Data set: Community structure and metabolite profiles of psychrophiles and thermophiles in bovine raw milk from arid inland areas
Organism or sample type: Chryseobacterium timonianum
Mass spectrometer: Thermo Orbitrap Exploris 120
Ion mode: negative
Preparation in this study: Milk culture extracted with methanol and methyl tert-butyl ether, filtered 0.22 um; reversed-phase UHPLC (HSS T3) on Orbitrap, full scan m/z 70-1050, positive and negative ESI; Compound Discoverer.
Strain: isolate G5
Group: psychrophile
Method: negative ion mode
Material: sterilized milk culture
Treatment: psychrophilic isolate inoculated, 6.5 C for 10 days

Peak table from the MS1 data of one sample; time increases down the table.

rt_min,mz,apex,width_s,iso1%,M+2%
6.96,572.4361,2.9e5,3,-,-
6.96,708.4723,2.6e5,2,-,-
6.97,118.9270,1.0e6,11,-,-
6.97,724.6110,2.3e5,22,-,-
6.97,941.7361,2.2e5,41,-,-
6.97,337.1876,1.1e6,3,23,-
6.97,291.1820,3.7e5,3,-,-
6.97,589.4875,2.8e5,17,-,-
6.97,515.2177,2.4e5,32,-,-
6.97,116.9244,2.1e5,6,-,-
6.98,701.5103,2.4e5,19,-,-
6.98,279.2331,1.9e5,65,-,-
6.99,634.4732,1.7e6,3,38,10
6.99,293.1589,2.8e5,2,-,-
6.99,625.4152,2.8e5,2,-,-
6.99,297.0473,2.3e5,4,-,-
6.99,515.4113,2.3e5,10,-,-
7.00,590.4468,6.8e6,2,36,7
7.00,617.4655,2.3e5,3,-,-
7.00,642.4783,5.6e5,4,32,-
7.00,759.5201,3.0e5,35,-,-
7.00,640.2026,2.5e5,27,-,-
7.00,299.2595,2.3e5,4,-,-
7.00,734.4889,2.1e5,1,-,-
7.00,735.9820,1.9e5,19,-,-
7.01,116.9230,2.9e5,5,-,-
7.01,377.2412,2.9e5,20,-,-
7.01,833.5201,2.8e5,26,-,-
7.02,323.1540,1.5e6,2,22,11
7.02,580.3401,8.2e5,2,37,-
7.02,953.7426,2.2e5,24,-,-
7.02,935.5959,2.2e5,14,-,-
7.03,377.2976,2.5e5,4,-,-
7.04,451.2740,1.0e6,5,-,-
7.04,719.4879,4.3e5,31,40,-
7.04,587.5089,3.2e5,22,-,-
7.04,871.6684,2.0e5,41,-,-
7.04,116.9287,4.3e7,12,-,-
7.04,117.9288,4.8e6,12,-,-
7.05,497.2794,3.4e5,4,49,-
